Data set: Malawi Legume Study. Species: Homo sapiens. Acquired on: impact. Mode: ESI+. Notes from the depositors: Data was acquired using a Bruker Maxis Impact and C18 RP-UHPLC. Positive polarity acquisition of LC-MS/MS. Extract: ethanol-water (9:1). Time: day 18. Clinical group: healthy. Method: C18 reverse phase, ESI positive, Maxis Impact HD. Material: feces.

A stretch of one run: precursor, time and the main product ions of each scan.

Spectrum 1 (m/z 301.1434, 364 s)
75.0005 | 76; 84.0799 | 79; 95.0797 | 87; 113.0496 | 79; 115.9965 | 76; 205.9924 | 79;
215.1741 | 68; 263.2372 | 73; 282.2535 | 76; 282.2789 | 79; 282.3142 | 79; 283.1982 | 92;
299.2679 | 116; 301.1443 | 999

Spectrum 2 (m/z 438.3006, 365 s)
142.0291 | 100; 198.0472 | 154; 199.0256 | 93; 224.0130 | 80; 266.2863 | 646; 267.2848 | 249;
364.2351 | 78; 364.2621 | 90; 403.6932 | 68; 412.2373 | 73; 420.2856 | 188; 436.3186 | 76;
436.3576 | 117; 438.3043 | 999

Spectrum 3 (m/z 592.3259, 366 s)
180.1044 | 456; 273.1611 | 34; 299.1392 | 255; 300.1454 | 123; 301.1558 | 999; 302.1617 | 174;
303.1716 | 387; 304.1749 | 79; 343.1696 | 104; 464.2209 | 37; 466.2363 | 94; 467.2405 | 31;
589.3036 | 78; 592.3236 | 116

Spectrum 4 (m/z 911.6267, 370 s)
180.1035 | 56; 184.0764 | 70; 208.9460 | 72; 216.0672 | 70; 332.2664 | 54; 377.1349 | 58;
385.1786 | 54; 395.2816 | 91; 462.1293 | 56; 472.6978 | 60; 593.1245 | 64; 769.1675 | 56;
806.1681 | 56; 911.6299 | 999

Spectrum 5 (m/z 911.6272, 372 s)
201.1235 | 76; 287.1400 | 94; 317.0637 | 236; 339.1069 | 79; 427.7539 | 100; 465.0749 | 89;
476.2800 | 97; 510.2251 | 73; 586.2839 | 100; 796.9971 | 76; 832.4875 | 81; 858.8784 | 76;
908.4563 | 87; 911.6371 | 999

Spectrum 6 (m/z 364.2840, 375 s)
119.0733 | 70; 149.0246 | 37; 158.9253 | 55; 171.0428 | 65; 206.1276 | 66; 208.1349 | 61;
228.9881 | 48; 252.9682 | 59; 269.1415 | 52; 291.2476 | 39; 304.2294 | 37; 347.0595 | 70;
357.2227 | 35; 364.2826 | 999

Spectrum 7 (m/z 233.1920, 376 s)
97.1021 | 47; 109.0993 | 33; 130.9977 | 39; 133.0619 | 52; 172.0651 | 53; 177.1255 | 107;
187.1095 | 41; 190.1202 | 47; 195.1077 | 66; 198.1194 | 52; 202.0741 | 58; 217.1578 | 162;
231.0888 | 47; 233.1926 | 999

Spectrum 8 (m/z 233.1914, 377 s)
118.0001 | 48; 119.0916 | 56; 121.1085 | 72; 149.0133 | 70; 167.0161 | 44; 168.9487 | 48;
198.0999 | 60; 198.1281 | 105; 205.8428 | 83; 217.1591 | 185; 218.1615 | 56; 219.1708 | 48;
231.0252 | 52; 233.1923 | 999

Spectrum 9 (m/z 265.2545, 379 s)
83.0861 | 176; 95.0857 | 176; 97.0660 | 86; 97.1019 | 133; 107.0870 | 95; 109.1009 | 142;
111.1204 | 90; 121.1008 | 133; 125.1322 | 97; 135.1165 | 136; 149.1340 | 81; 247.2435 | 464;
248.2471 | 78; 265.2556 | 999

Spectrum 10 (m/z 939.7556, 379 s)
321.2123 | 124; 339.2226 | 496; 340.2260 | 106; 345.2402 | 158; 357.2332 | 556; 358.2360 | 113;
375.2439 | 219; 376.2464 | 38; 639.4897 | 999; 640.4922 | 370; 641.4966 | 90

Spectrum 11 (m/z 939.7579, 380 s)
321.2126 | 76; 339.2229 | 339; 340.2266 | 72; 345.2395 | 112; 357.2337 | 437; 358.2363 | 82;
375.2443 | 210; 376.2465 | 38; 639.4907 | 999; 640.4941 | 386; 641.4966 | 85

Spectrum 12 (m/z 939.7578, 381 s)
321.2125 | 79; 339.2234 | 385; 340.2281 | 113; 345.2386 | 80; 357.2328 | 482; 358.2380 | 87;
375.2443 | 189; 639.4904 | 999; 640.4935 | 353; 641.4961 | 83

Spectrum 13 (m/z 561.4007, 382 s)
101.0610 | 111; 257.0884 | 95; 283.8616 | 109; 289.1585 | 80; 324.1399 | 98; 332.9796 | 80;
339.2318 | 148; 350.2457 | 85; 354.3212 | 111; 423.1644 | 80; 459.4213 | 82; 531.6749 | 77;
539.7645 | 85; 561.3971 | 999

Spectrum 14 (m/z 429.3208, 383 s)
85.0224 | 69; 131.0034 | 57; 136.9371 | 55; 189.1288 | 61; 275.8290 | 65; 295.7011 | 61;
339.1957 | 122; 357.2332 | 65; 358.2300 | 55; 384.1715 | 65; 399.1031 | 63; 408.3142 | 55;
427.3701 | 82; 429.3197 | 999

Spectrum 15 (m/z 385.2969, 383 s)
84.0815 | 47; 95.0854 | 54; 104.1062 | 48; 146.1045 | 67; 148.0591 | 50; 162.0129 | 48;
165.1604 | 48; 201.1691 | 69; 272.1415 | 47; 293.2865 | 117; 324.9576 | 48; 339.2184 | 102;
357.2292 | 63; 385.2969 | 999

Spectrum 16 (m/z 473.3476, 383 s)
95.0895 | 77; 121.1036 | 52; 155.0110 | 50; 165.0940 | 52; 189.1135 | 67; 290.1688 | 59;
299.2570 | 71; 306.9168 | 57; 318.8459 | 77; 361.0216 | 59; 407.1935 | 69; 441.9685 | 61;
470.3488 | 73; 473.3476 | 999

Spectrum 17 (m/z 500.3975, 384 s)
114.1433 | 119; 140.0663 | 82; 162.1183 | 101; 184.0416 | 85; 236.1512 | 481; 307.3063 | 91;
313.2793 | 176; 367.0844 | 107; 482.3678 | 94; 490.7550 | 88; 497.3409 | 264; 497.8064 | 88;
498.3251 | 129; 500.3916 | 999

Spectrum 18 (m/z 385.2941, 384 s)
84.0782 | 147; 85.0284 | 85; 124.0787 | 103; 147.1100 | 97; 169.0224 | 100; 190.1311 | 94;
243.1025 | 94; 295.2120 | 100; 311.1335 | 85; 316.9890 | 81; 321.2589 | 103; 339.2259 | 191;
354.9785 | 88; 385.2961 | 999

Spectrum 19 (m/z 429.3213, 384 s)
85.0313 | 112; 85.0993 | 96; 133.1010 | 102; 148.1107 | 102; 242.0719 | 96; 297.7486 | 93;
339.2185 | 156; 369.1829 | 140; 382.2160 | 121; 384.2771 | 80; 397.7888 | 109; 419.7561 | 83;
427.3610 | 201; 429.3189 | 999

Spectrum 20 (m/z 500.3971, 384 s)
133.0861 | 103; 156.0638 | 83; 176.8869 | 166; 184.0774 | 93; 236.0435 | 83; 236.1167 | 96;
236.1518 | 272; 301.0932 | 110; 313.2738 | 110; 319.2195 | 153; 438.3018 | 103; 497.3485 | 159;
498.3512 | 202; 500.3999 | 999

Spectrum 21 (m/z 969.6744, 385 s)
134.9988 | 70; 136.0686 | 89; 141.0355 | 86; 258.1193 | 81; 267.2749 | 67; 287.0278 | 83;
350.2445 | 64; 387.2032 | 64; 486.3085 | 67; 635.2775 | 111; 656.3884 | 81; 802.1805 | 81;
866.2897 | 70; 969.6792 | 999

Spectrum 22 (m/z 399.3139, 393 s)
85.0261 | 72; 113.0314 | 64; 183.1757 | 69; 190.0759 | 74; 223.0553 | 74; 261.1013 | 69;
311.2052 | 82; 312.2735 | 114; 326.9243 | 66; 347.1474 | 69; 356.1226 | 109; 356.9915 | 74;
368.1923 | 106; 399.3147 | 999

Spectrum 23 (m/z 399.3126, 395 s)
95.0884 | 66; 126.0906 | 49; 149.1368 | 61; 232.0053 | 70; 238.9499 | 72; 256.1659 | 59;
297.2987 | 55; 303.2265 | 61; 317.2052 | 142; 353.9554 | 55; 356.1576 | 51; 375.1935 | 47;
382.1614 | 51; 399.3115 | 999

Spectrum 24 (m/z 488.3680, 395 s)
88.0444 | 235; 114.9199 | 220; 117.0919 | 206; 195.1005 | 162; 216.9172 | 206; 305.1615 | 198;
313.1839 | 184; 313.2663 | 397; 314.8188 | 198; 328.2552 | 235; 366.1564 | 213; 378.1443 | 184;
485.5548 | 176; 488.3658 | 999

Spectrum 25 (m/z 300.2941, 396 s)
81.0747 | 853; 85.1047 | 609; 95.0860 | 512; 107.0526 | 536; 123.1166 | 780; 139.1458 | 560;
179.1466 | 999; 183.0408 | 633; 195.0765 | 633; 216.1377 | 536; 282.2720 | 536; 283.2819 | 731;
284.0549 | 585; 298.3437 | 658

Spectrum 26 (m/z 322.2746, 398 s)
167.0282 | 69; 206.9425 | 66; 219.1179 | 113; 249.2173 | 66; 259.1298 | 104; 273.9919 | 66;
282.1942 | 66; 284.1030 | 72; 294.1036 | 87; 302.1527 | 64; 322.2754 | 999

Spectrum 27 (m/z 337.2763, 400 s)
93.0704 | 77; 95.0862 | 87; 109.0875 | 84; 109.1004 | 73; 117.9584 | 73; 123.0895 | 87;
147.1183 | 84; 180.1007 | 122; 197.1169 | 104; 239.2280 | 101; 278.2969 | 122; 318.8621 | 94;
335.2174 | 80; 337.2804 | 999

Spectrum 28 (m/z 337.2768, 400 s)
81.0709 | 127; 109.1011 | 163; 134.1056 | 94; 149.0576 | 76; 179.1768 | 94; 193.0845 | 101;
195.1211 | 80; 226.0369 | 76; 269.0442 | 91; 272.1064 | 127; 280.3021 | 98; 301.1574 | 91;
331.2117 | 91; 337.2778 | 999

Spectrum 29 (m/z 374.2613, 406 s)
79.0520 | 196; 93.0539 | 175; 130.9982 | 175; 156.1507 | 259; 195.1024 | 217; 206.1283 | 259;
263.2495 | 230; 309.0975 | 168; 333.7041 | 182; 337.1456 | 154; 337.1993 | 300; 338.2083 | 175;
359.3383 | 251; 374.2646 | 999

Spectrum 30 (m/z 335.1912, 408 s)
85.0983 | 290; 116.9625 | 372; 156.8863 | 267; 157.0147 | 267; 174.9935 | 418; 191.0350 | 290;
205.0550 | 465; 224.9866 | 302; 281.0780 | 453; 296.1190 | 279; 325.1360 | 349; 332.1416 | 302;
333.1547 | 999; 333.2368 | 279

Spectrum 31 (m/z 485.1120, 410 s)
155.0109 | 210; 163.1188 | 210; 184.0190 | 254; 185.0785 | 245; 226.1229 | 245; 299.2628 | 561;
313.2691 | 237; 341.3010 | 508; 342.2980 | 359; 385.2032 | 210; 482.3623 | 859; 483.3356 | 280;
483.3733 | 587; 485.1184 | 999

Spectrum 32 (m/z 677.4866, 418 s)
98.9865 | 60; 118.0695 | 76; 184.0771 | 392; 194.1268 | 56; 266.2823 | 72; 295.0075 | 65;
312.9684 | 67; 534.5211 | 56; 536.5109 | 104; 538.4708 | 72; 538.5213 | 388; 539.5217 | 113;
675.5463 | 99; 677.4846 | 999

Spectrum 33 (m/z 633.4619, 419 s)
91.0549 | 45; 105.0984 | 62; 121.0326 | 42; 124.0819 | 62; 140.0718 | 60; 159.0932 | 60;
199.0273 | 53; 409.0038 | 53; 444.8239 | 47; 519.0165 | 62; 540.9068 | 55; 548.7905 | 55;
630.7462 | 49; 633.4572 | 999

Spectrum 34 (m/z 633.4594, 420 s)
207.1110 | 42; 215.9926 | 53; 263.1721 | 62; 274.1032 | 47; 473.8462 | 70; 494.5051 | 85;
544.1715 | 55; 553.3399 | 58; 566.2292 | 40; 570.3906 | 43; 600.3180 | 63; 624.9893 | 43;
630.3934 | 38; 633.4592 | 999

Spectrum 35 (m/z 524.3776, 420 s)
86.0978 | 78; 104.1076 | 269; 125.0037 | 129; 127.0360 | 72; 184.0751 | 999; 185.0767 | 102;
247.2443 | 57; 327.1980 | 106; 341.3106 | 732; 354.3016 | 55; 421.2729 | 72; 506.3591 | 74;
522.3724 | 66; 524.3762 | 759

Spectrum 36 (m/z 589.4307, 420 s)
180.1040 | 136; 184.0728 | 69; 271.1549 | 63; 299.1385 | 78; 301.1586 | 113; 303.1723 | 63;
331.1700 | 61; 343.1660 | 474; 346.1976 | 78; 466.2375 | 84; 522.9084 | 80; 544.0781 | 67;
587.2739 | 67; 589.4353 | 999

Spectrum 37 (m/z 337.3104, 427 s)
83.0829 | 843; 97.0986 | 999; 153.0210 | 874; 177.0741 | 624; 177.9797 | 718; 186.8795 | 687;
213.0619 | 562; 244.0532 | 812; 253.1173 | 562; 254.1314 | 781; 287.1993 | 967; 290.2863 | 781;
293.2606 | 655; 298.2933 | 749

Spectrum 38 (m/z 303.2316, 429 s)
101.0616 | 52; 109.1033 | 85; 122.1007 | 50; 180.1039 | 55; 280.8820 | 42; 281.1437 | 82;
283.2593 | 52; 301.1376 | 40; 303.2287 | 999

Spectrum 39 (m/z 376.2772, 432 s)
95.0924 | 180; 121.0657 | 486; 138.0919 | 381; 168.0656 | 194; 247.2411 | 229; 265.2629 | 236;
267.1609 | 173; 299.1470 | 180; 308.9460 | 236; 312.7517 | 173; 360.2266 | 180; 365.2501 | 160;
374.2838 | 236; 376.2745 | 999

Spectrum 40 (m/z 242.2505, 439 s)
182.8395 | 117; 190.9998 | 112; 242.2523 | 999

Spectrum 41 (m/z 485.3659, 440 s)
133.0242 | 325; 155.0106 | 614; 179.0128 | 289; 195.0516 | 289; 211.0885 | 313; 225.1647 | 325;
268.8543 | 313; 313.2775 | 999; 314.2785 | 457; 352.8997 | 289; 429.2487 | 313; 461.1262 | 337;
482.3680 | 457; 483.0621 | 313

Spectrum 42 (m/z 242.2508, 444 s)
84.0789 | 84; 125.0319 | 69; 218.1488 | 96; 226.2225 | 99; 242.2471 | 999

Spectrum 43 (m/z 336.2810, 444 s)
93.0534 | 155; 135.1154 | 170; 154.9411 | 178; 167.1236 | 229; 185.0318 | 170; 204.1448 | 303;
223.1429 | 200; 278.1778 | 207; 280.2101 | 163; 317.3024 | 192; 320.2531 | 192; 334.2556 | 163;
334.7693 | 252; 336.2857 | 999

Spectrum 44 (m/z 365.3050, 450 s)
112.9905 | 30; 113.0633 | 32; 147.1257 | 26; 184.0768 | 38; 186.0185 | 56; 191.0000 | 26;
193.0583 | 26; 193.8899 | 25; 203.0161 | 33; 231.0271 | 30; 243.0159 | 31; 326.7888 | 27;
363.2928 | 115; 365.3069 | 999

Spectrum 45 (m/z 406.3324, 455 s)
124.0739 | 93; 184.0758 | 180; 199.0888 | 100; 233.0679 | 97; 258.0405 | 128; 262.2547 | 138;
264.2711 | 149; 264.3234 | 111; 339.2241 | 162; 340.2227 | 138; 360.3270 | 239; 379.1791 | 131;
404.1832 | 131; 406.3312 | 999

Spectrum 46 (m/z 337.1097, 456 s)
151.0790 | 28; 154.9631 | 36; 164.0735 | 25; 180.0015 | 26; 196.8547 | 23; 201.0934 | 33;
205.0443 | 40; 216.1382 | 30; 278.1033 | 30; 301.1930 | 33; 306.1883 | 47; 311.3377 | 41;
335.2153 | 41; 337.1100 | 999

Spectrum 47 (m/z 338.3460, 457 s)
81.0683 | 200; 201.0910 | 227; 282.2845 | 200; 308.9014 | 309; 322.3210 | 318; 336.1544 | 145;
338.3425 | 999

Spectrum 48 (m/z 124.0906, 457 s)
116.9647 | 42; 124.0882 | 999

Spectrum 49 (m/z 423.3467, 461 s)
86.0969 | 92; 133.1041 | 53; 140.0773 | 60; 146.9674 | 51; 155.0132 | 65; 180.9905 | 56;
214.1694 | 63; 241.1769 | 58; 267.2722 | 51; 381.1987 | 56; 420.4371 | 60; 421.2267 | 145;
421.3286 | 51; 423.3470 | 999

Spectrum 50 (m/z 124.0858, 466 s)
83.0569 | 22; 84.0537 | 24; 116.9712 | 28; 119.9561 | 31; 124.0866 | 999

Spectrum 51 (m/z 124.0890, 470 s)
97.0259 | 45; 115.9660 | 141; 116.9741 | 66; 124.0870 | 999

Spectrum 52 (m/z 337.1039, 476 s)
174.9918 | 84; 184.8866 | 107; 236.8815 | 135; 249.1859 | 73; 252.0658 | 65; 255.2549 | 93;
263.2794 | 62; 309.8951 | 53; 317.2913 | 65; 335.1397 | 56; 337.1082 | 999

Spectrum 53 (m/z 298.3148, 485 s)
85.1005 | 60; 107.9688 | 99; 119.0877 | 83; 157.1810 | 83; 159.0332 | 99; 170.0158 | 51;
184.8709 | 51; 185.8909 | 73; 198.9279 | 95; 215.1306 | 51; 239.0818 | 70; 252.8850 | 111;
298.3127 | 999

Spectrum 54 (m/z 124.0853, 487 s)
84.0435 | 23; 115.9669 | 24; 116.9632 | 28; 124.0872 | 999

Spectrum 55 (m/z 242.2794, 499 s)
85.1007 | 281; 125.0333 | 500; 178.9392 | 328; 184.8858 | 999

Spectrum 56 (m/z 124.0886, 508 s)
81.0708 | 25; 83.0599 | 25; 84.0451 | 27; 102.9573 | 14; 107.0610 | 18; 124.0864 | 999

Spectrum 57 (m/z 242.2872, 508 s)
86.1035 | 92; 158.0163 | 57; 184.8887 | 334; 199.1290 | 83; 219.0038 | 92; 242.2876 | 999

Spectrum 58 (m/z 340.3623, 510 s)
88.0769 | 66; 89.0761 | 71; 126.9632 | 82; 163.0791 | 71; 274.1602 | 49; 284.8163 | 96;
303.3039 | 47; 322.3224 | 44; 338.3211 | 110; 338.3546 | 85; 340.3607 | 999

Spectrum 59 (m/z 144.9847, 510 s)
85.0395 | 35; 121.9655 | 999; 123.9655 | 49; 127.9754 | 41; 131.9598 | 119; 144.9836 | 367

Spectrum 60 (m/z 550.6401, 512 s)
129.0925 | 620; 181.1567 | 569; 198.7846 | 569; 216.9219 | 517; 269.1268 | 448; 283.2801 | 448;
288.9222 | 551; 298.3464 | 465; 299.3489 | 465; 313.2806 | 637; 364.8232 | 517; 384.7401 | 999;
385.2602 | 569; 547.4009 | 482

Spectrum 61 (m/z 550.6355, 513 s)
153.1270 | 48; 208.9122 | 56; 282.8388 | 55; 298.3507 | 68; 300.3718 | 55; 303.8323 | 60;
331.2147 | 51; 359.2198 | 65; 384.7398 | 80; 458.7148 | 63; 486.6910 | 55; 523.4483 | 61;
548.5773 | 101; 550.6298 | 999

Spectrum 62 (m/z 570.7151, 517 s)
140.0248 | 131; 168.0422 | 131; 180.9112 | 149; 228.0358 | 149; 233.9215 | 188; 240.9980 | 136;
284.3052 | 158; 291.1689 | 131; 342.7361 | 188; 352.8014 | 175; 359.1752 | 131; 568.5673 | 267;
569.0355 | 136; 570.7192 | 999

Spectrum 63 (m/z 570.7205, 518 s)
268.9489 | 57; 284.8091 | 88; 291.2167 | 57; 300.2739 | 96; 333.2537 | 53; 342.7770 | 59;
346.8012 | 64; 371.2416 | 57; 502.9919 | 55; 538.1203 | 62; 550.5586 | 64; 567.5915 | 68;
568.5734 | 334; 570.7202 | 999

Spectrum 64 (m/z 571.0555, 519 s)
213.0756 | 107; 232.1144 | 136; 267.1716 | 130; 300.2917 | 191; 303.9975 | 114; 429.2833 | 117;
434.7187 | 120; 438.2859 | 101; 446.0073 | 114; 458.8113 | 127; 490.0029 | 123; 568.5767 | 477;
569.4292 | 120; 571.0581 | 999

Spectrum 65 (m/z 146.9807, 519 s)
82.9386 | 46; 100.9470 | 72; 104.0434 | 113; 118.0859 | 64; 123.9643 | 999; 128.9631 | 54;
133.9303 | 43; 146.9803 | 145

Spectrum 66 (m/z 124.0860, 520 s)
122.0979 | 14; 124.0871 | 999

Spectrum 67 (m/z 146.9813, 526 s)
121.9641 | 89; 123.9297 | 78; 123.9635 | 999; 134.9656 | 48; 146.9825 | 268

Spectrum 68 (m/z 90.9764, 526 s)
88.0028 | 999; 88.5075 | 343

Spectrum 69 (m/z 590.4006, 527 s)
184.8917 | 98; 218.9168 | 71; 264.2722 | 206; 282.2713 | 68; 284.8249 | 72; 343.1589 | 65;
352.8010 | 70; 411.1372 | 57; 424.7313 | 57; 576.5768 | 142; 587.5466 | 999; 588.4205 | 57;
588.5518 | 484; 590.3981 | 559

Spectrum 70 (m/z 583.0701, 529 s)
90.9782 | 707; 115.0772 | 645; 117.0921 | 999; 133.1006 | 624; 140.0636 | 936; 175.1354 | 811;
184.8935 | 791; 190.9029 | 687; 208.9254 | 874; 266.8882 | 957; 279.2361 | 687; 282.2843 | 770;
409.2691 | 624; 520.4563 | 666

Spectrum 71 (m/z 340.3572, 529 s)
80.9438 | 76; 107.9668 | 76; 156.1391 | 51; 175.0010 | 60; 190.9012 | 73; 242.8399 | 134;
274.9756 | 67; 307.1755 | 99; 335.7243 | 89; 338.3431 | 172; 340.3608 | 999

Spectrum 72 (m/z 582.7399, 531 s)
90.9702 | 458; 185.8832 | 508; 186.1293 | 999; 243.9442 | 851; 247.1626 | 508; 262.2531 | 475;
281.2801 | 475; 299.3146 | 475; 351.2211 | 573; 374.8427 | 541; 380.2643 | 819; 499.0835 | 508;
564.5673 | 606; 578.8636 | 541

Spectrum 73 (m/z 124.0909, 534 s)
83.0607 | 29; 84.0428 | 17; 108.0502 | 22; 116.9730 | 16; 124.0870 | 999

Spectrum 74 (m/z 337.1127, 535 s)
82.9424 | 400; 95.0863 | 444; 107.9666 | 444; 145.0767 | 755; 146.0243 | 444; 153.0680 | 533;
167.9251 | 422; 169.0318 | 710; 181.0479 | 466; 208.9137 | 644; 227.0689 | 555; 238.1199 | 577;
317.3035 | 555; 335.1962 | 999

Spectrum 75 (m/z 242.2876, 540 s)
107.9604 | 81; 111.0817 | 56; 133.0793 | 51; 135.0558 | 54; 184.8897 | 107; 185.0879 | 73;
185.8886 | 51; 200.1056 | 51; 221.9007 | 46; 240.7627 | 54; 242.2844 | 999

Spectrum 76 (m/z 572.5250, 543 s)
184.8903 | 419; 200.9579 | 613; 264.2710 | 504; 272.2543 | 504; 282.2754 | 495; 300.2918 | 302;
342.7728 | 344; 346.7845 | 453; 536.5051 | 419; 536.5351 | 495; 554.5076 | 999; 554.5839 | 394;
555.5086 | 352; 569.5659 | 386

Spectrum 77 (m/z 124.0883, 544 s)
83.0610 | 41; 96.9858 | 11; 101.9531 | 16; 116.9712 | 19; 119.9606 | 9; 124.0866 | 999

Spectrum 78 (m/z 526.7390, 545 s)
81.0693 | 67; 90.9773 | 110; 184.8899 | 175; 190.9029 | 999; 191.9064 | 89; 208.9137 | 177;
209.9064 | 101; 217.0527 | 84; 226.9524 | 268; 252.8749 | 81; 388.8487 | 93; 518.4250 | 86;
523.6037 | 204; 524.6038 | 182

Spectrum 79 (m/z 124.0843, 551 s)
82.0626 | 15; 84.0458 | 13; 102.9544 | 11; 107.0569 | 15; 116.9717 | 13; 124.0876 | 999

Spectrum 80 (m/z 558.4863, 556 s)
132.8470 | 219; 158.9664 | 320; 226.9587 | 331; 254.0195 | 196; 266.2804 | 219; 284.2916 | 320;
353.2101 | 180; 490.9904 | 180; 520.5009 | 180; 537.4939 | 196; 538.5170 | 404; 555.3729 | 236;
556.5262 | 382; 558.4789 | 999

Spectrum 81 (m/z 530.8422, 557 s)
90.9780 | 245; 133.0324 | 93; 158.9658 | 204; 172.9789 | 76; 174.0550 | 61; 182.8804 | 76;
184.8908 | 113; 190.9014 | 101; 191.8992 | 152; 208.9174 | 86; 226.9521 | 999; 227.9523 | 81;
259.8900 | 83; 363.2924 | 79

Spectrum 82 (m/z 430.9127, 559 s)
90.9775 | 342; 158.9627 | 297; 184.8877 | 74; 205.1334 | 80; 212.0910 | 89; 226.8957 | 86;
226.9508 | 999; 260.9181 | 74; 361.0094 | 80; 363.0804 | 86; 428.3085 | 155; 428.7210 | 92;
429.2776 | 250; 429.3225 | 134

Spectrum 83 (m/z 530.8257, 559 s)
90.9533 | 119; 90.9775 | 486; 158.9631 | 330; 184.8837 | 87; 190.9006 | 153; 197.1311 | 77;
226.9177 | 100; 226.9522 | 999; 294.9137 | 82; 297.8285 | 90; 297.9507 | 95; 310.8428 | 90;
353.8089 | 111; 511.9604 | 85

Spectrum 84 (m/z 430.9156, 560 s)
90.9769 | 91; 158.9651 | 101; 163.1027 | 54; 165.0971 | 86; 184.8878 | 220; 226.9534 | 999;
227.9528 | 56; 228.1010 | 76; 228.9446 | 73; 252.8783 | 71; 320.8528 | 93; 365.1666 | 76;
428.3465 | 65; 429.3214 | 168

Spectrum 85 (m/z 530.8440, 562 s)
90.9764 | 207; 158.9654 | 325; 159.9688 | 63; 191.8999 | 77; 192.8933 | 63; 208.9131 | 111;
226.9541 | 999; 227.9554 | 140; 296.8765 | 54; 325.9885 | 57; 328.9019 | 63; 354.9694 | 61;
362.9283 | 61; 461.2158 | 92

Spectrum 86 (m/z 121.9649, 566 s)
94.0650 | 80; 105.0688 | 124; 107.0610 | 80; 121.9664 | 999

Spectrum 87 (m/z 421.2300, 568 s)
80.9425 | 388; 82.9449 | 716; 110.1032 | 477; 175.0349 | 388; 203.0444 | 477; 216.9231 | 388;
218.9223 | 701; 221.0482 | 388; 226.9387 | 447; 226.9545 | 507; 284.8127 | 373; 330.1574 | 447;
352.8041 | 492; 419.2795 | 999

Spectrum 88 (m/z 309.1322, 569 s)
90.9777 | 183; 211.1077 | 69; 225.1935 | 69; 226.1593 | 65; 237.1205 | 59; 239.8755 | 75;
240.9842 | 82; 242.9207 | 124; 248.1699 | 65; 307.1166 | 98; 307.1869 | 104; 307.2692 | 82;
309.1353 | 999

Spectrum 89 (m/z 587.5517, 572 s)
80.9476 | 129; 208.9596 | 78; 211.0488 | 97; 226.9476 | 215; 294.9371 | 70; 343.1702 | 91;
352.8074 | 124; 352.9008 | 75; 354.8817 | 75; 487.9902 | 70; 584.3740 | 70; 584.4167 | 86;
584.7404 | 78; 587.5508 | 999

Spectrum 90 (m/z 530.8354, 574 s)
90.9764 | 194; 158.9651 | 287; 184.8877 | 46; 190.8971 | 57; 191.0073 | 33; 226.9524 | 999;
227.9518 | 68; 228.0147 | 31; 488.0134 | 31; 529.2531 | 40

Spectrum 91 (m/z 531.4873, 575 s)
90.9775 | 167; 152.9870 | 24; 158.9652 | 130; 159.9703 | 22; 200.9502 | 36; 226.9199 | 62;
226.9522 | 542; 227.9199 | 22; 302.9571 | 21; 352.8059 | 36; 393.1902 | 25; 529.3663 | 26;
529.5475 | 24; 531.4858 | 999
